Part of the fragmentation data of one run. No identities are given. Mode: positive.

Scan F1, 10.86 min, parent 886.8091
++++, 60-100%: [589.5525]
+++, 25-60%: [587.5343; 869.7922; 883.7656]
++, 5-25%: [591.5726; 601.5150; 599.4924; 585.5181; 869.7615; 563.5436]

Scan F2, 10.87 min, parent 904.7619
++++, 60-100%: [605.5466; 603.5315]
+++, 25-60%: [631.5630; 577.5168; 607.5626]
++, 5-25%: [575.5014; 887.8016; 901.9105]
+, 0-5%: [579.5313; 633.5781]

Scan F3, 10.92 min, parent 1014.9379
++++, 60-100%: [1014.9349]
++, 5-25%: [102.1292]
+, 0-5%: [866.8065; 866.8332; 579.5254; 88.1134; 872.7742; 166.0879; 954.8310; 445.3623]

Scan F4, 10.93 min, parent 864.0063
++++, 60-100%: [564.5400]
+++, 25-60%: [563.5353; 566.5544]
++, 5-25%: [846.7944; 590.5542; 565.5529; 604.5341; 562.5217; 589.5531; 561.5229]

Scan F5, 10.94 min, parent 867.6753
++++, 60-100%: [580.5342; 579.5303]
+, 0-5%: [582.1111; 865.0248; 253.2530; 578.6745]

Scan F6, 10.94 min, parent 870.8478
++++, 60-100%: [582.5416; 581.5372; 583.5425]
+++, 25-60%: [580.5346]
++, 5-25%: [579.5317]

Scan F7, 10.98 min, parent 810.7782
++++, 60-100%: [537.5220]
+++, 25-60%: [810.7826; 750.5732]
++, 5-25%: [551.5045; 793.7618; 184.0727; 369.3549; 565.5497; 370.3544]
+, 0-5%: [523.4742]

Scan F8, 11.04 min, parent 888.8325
++++, 60-100%: [888.8289; 591.5676]
+++, 25-60%: [589.5515]
++, 5-25%: [871.8087; 587.5364; 601.5156; 603.5306]
+, 0-5%: [561.5241; 593.5811; 615.5723]

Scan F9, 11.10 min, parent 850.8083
++++, 60-100%: [850.8041; 551.5383]
+++, 25-60%: [577.5484; 577.5173]
++, 5-25%: [833.7913; 563.5372; 565.5495; 591.5632; 579.5710; 549.5257]

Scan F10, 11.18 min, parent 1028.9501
++++, 60-100%: [1028.9507]
++, 5-25%: [88.1139]
+, 0-5%: [635.9397; 636.9399; 761.0730; 1011.8868; 993.9863; 369.3410; 634.9674]

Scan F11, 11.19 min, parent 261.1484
++++, 60-100%: [98.9760]
+++, 25-60%: [244.1568; 158.9980; 141.0085]
++, 5-25%: [158.0121; 201.0171; 99.9787; 160.0054]
+, 0-5%: [160.0402; 99.9846]

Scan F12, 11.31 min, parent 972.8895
++++, 60-100%: [972.8882]
++, 5-25%: [675.6237; 601.5151; 673.6055]
+, 0-5%: [955.8597; 677.6422; 699.6244; 573.4840; 587.4965; 671.5968]

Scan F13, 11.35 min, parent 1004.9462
++++, 60-100%: [1004.9442]
++, 5-25%: [88.1138]
+, 0-5%: [370.3508; 369.3433; 724.6218]

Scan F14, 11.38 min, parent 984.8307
++++, 60-100%: [369.3492; 663.6213]
+++, 25-60%: [687.5645]
++, 5-25%: [599.4955; 663.5662; 967.8594; 711.6257; 564.4709; 540.4736; 287.2332]

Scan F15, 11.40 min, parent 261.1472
++++, 60-100%: [98.9761; 158.9974]
+++, 25-60%: [160.0008; 201.0732; 99.9815; 160.0365]
++, 5-25%: [139.9999; 220.0551; 116.9948; 201.0141]

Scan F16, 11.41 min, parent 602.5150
++++, 60-100%: [602.5221]
+++, 25-60%: [88.1127]
+, 0-5%: [212.1230; 483.3693]

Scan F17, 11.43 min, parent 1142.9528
++++, 60-100%: [429.3683]
+++, 25-60%: [445.3672]
++, 5-25%: [1142.9595; 1125.9520]
+, 0-5%: [1125.9014; 1107.9149]

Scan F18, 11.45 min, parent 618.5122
++++, 60-100%: [618.5079]
++, 5-25%: [88.1136; 102.1292; 369.3612]

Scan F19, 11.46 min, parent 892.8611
++++, 60-100%: [593.5829; 892.8627; 619.5962]
+++, 25-60%: [591.5658; 565.5534]
++, 5-25%: [875.8347; 605.5450; 577.5164]
+, 0-5%: [563.5364; 633.5714]

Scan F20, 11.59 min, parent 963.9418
++++, 60-100%: [690.6440; 664.6284; 578.5197]
+++, 25-60%: [577.5164; 663.6233; 689.6399; 662.6122]
++, 5-25%: [606.5467; 661.6105; 580.5345]

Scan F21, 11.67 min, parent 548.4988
++++, 60-100%: [475.4114; 548.4982; 419.3521]
+++, 25-60%: [149.0592; 531.4044]
++, 5-25%: [167.0695; 107.0508; 531.4761; 102.1304; 468.3967]

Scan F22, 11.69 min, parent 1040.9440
++++, 60-100%: [1040.9507]
++, 5-25%: [743.6879; 741.6724; 601.5161; 1023.9230]
+, 0-5%: [629.5477; 713.6395; 657.5765; 685.6094; 573.4825]

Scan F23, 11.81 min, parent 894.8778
++++, 60-100%: [621.6152]
+++, 25-60%: [894.8751; 593.5819]
++, 5-25%: [877.8533; 551.5009; 579.5268; 565.5453; 607.5629]
+, 0-5%: [859.7168; 649.6437]

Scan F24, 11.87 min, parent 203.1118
++++, 60-100%: [101.0094]
+++, 25-60%: [143.0544; 82.9986; 161.0640; 186.0726]
++, 5-25%: [185.1315; 119.0200; 161.9660; 101.9536; 161.0305]

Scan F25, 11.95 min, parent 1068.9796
++++, 60-100%: [1068.9792]
++, 5-25%: [771.7176; 685.6084; 769.7010; 601.5155]
+, 0-5%: [1051.9542; 713.6388; 657.5761; 629.5482; 741.6692]

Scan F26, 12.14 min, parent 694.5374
++++, 60-100%: [579.5303]
+++, 25-60%: [694.5315]

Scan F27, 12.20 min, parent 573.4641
++++, 60-100%: [573.4601]
+++, 25-60%: [59.0643]
++, 5-25%: [538.4868; 182.1892; 556.3713; 183.1954]
+, 0-5%: [556.4203; 513.2458; 513.2074; 415.2672]

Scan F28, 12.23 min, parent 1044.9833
++++, 60-100%: [1044.9806]
++, 5-25%: [745.7013; 771.7156; 577.5161; 661.6086]
+, 0-5%: [717.6719; 689.6412; 659.5937; 687.6244; 631.5622]

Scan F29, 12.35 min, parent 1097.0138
++++, 60-100%: [1097.0109]
++, 5-25%: [799.7473; 797.7330; 601.5149]
+, 0-5%: [1079.9873; 713.6396; 685.6090; 769.6998; 629.5467]

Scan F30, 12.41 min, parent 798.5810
++++, 60-100%: [391.2838]
+++, 25-60%: [798.5850]
++, 5-25%: [149.0227; 279.1594; 167.0339]
+, 0-5%: [261.1480; 408.3117; 780.5483; 113.1329]

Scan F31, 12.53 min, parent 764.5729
++++, 60-100%: [764.5707]
++, 5-25%: [579.5311; 102.1284]
+, 0-5%: [184.0732; 413.2625; 185.0787; 88.1126; 729.6115]

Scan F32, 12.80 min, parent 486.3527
++++, 60-100%: [486.3564]
+++, 25-60%: [88.1141]
++, 5-25%: [102.1287]

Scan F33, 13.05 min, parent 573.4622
++++, 60-100%: [573.4621]
++, 5-25%: [59.0625; 538.4858; 182.1916]
+, 0-5%: [183.1930; 415.2727; 556.3350; 513.1900; 88.1131; 369.3466]

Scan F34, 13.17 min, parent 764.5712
++++, 60-100%: [764.5695]
++, 5-25%: [579.5307; 102.1285]
+, 0-5%: [184.0710; 185.0774]

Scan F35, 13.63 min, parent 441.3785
++++, 60-100%: [88.1141]
+++, 25-60%: [383.3066; 321.2087; 424.2549; 380.9600; 364.2034]
++, 5-25%: [339.2200; 424.3292; 276.9500; 153.0047]

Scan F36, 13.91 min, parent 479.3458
++++, 60-100%: [88.1136]
+++, 25-60%: [89.1164]

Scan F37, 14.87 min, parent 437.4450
++++, 60-100%: [88.1131; 256.9643; 437.4450]
+++, 25-60%: [274.9749]
++, 5-25%: [420.3163; 149.0217; 377.2421; 350.3395; 377.1663; 377.1919]

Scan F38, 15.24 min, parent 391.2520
++++, 60-100%: [149.0236]
++, 5-25%: [167.0338; 279.1578]
+, 0-5%: [71.0876; 113.1333; 261.1479]

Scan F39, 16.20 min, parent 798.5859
++++, 60-100%: [391.2829]
++, 5-25%: [149.0231; 798.5781; 279.1576; 167.0342]
+, 0-5%: [261.1470; 408.3068]

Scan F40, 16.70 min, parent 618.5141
++++, 60-100%: [618.5135]
++, 5-25%: [88.1131; 228.2652; 413.2608; 577.3244]
+, 0-5%: [102.1293]

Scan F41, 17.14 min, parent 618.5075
++++, 60-100%: [618.5106]
++, 5-25%: [88.1139; 228.2676; 413.2650]
+, 0-5%: [577.3161; 102.1308; 413.2772]

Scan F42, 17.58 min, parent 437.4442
++++, 60-100%: [88.1135; 256.9617]
+++, 25-60%: [437.4417; 274.9730]
++, 5-25%: [420.3177; 316.9927; 350.3393; 149.0248; 377.2405; 59.0638]

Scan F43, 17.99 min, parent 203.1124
++++, 60-100%: [101.0085; 82.9989]
+++, 25-60%: [143.0537; 143.0194; 203.1158; 161.0676]
++, 5-25%: [161.0291; 111.0048; 186.1108; 119.0188]

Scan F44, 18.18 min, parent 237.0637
++++, 60-100%: [98.9759]
+++, 25-60%: [158.9961; 159.0318]
++, 5-25%: [219.0563; 177.0424; 177.0062; 116.9685; 195.0371; 116.9856; 219.0173]

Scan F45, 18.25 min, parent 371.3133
++++, 60-100%: [371.3118]
+++, 25-60%: [268.9773; 59.0635]
++, 5-25%: [354.3733; 129.0558; 166.9524; 111.0435; 147.0609; 266.9782; 259.1888]

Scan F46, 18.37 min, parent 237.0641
++++, 60-100%: [98.9757]
+++, 25-60%: [158.9953; 159.0331]
++, 5-25%: [177.0062; 116.9679; 177.0427; 195.0359; 219.0525; 219.0201; 116.9863]

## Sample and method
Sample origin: Rattus norvegicus
Study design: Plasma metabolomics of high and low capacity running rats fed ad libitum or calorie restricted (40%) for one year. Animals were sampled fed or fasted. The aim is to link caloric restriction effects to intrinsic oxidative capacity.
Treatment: ad libitum feeding
Method: reversed phase LC-QTOF
Genotype: high capacity runner
Time: 52 weeks of diet
Feeding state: Fed
Material: plasma
Title: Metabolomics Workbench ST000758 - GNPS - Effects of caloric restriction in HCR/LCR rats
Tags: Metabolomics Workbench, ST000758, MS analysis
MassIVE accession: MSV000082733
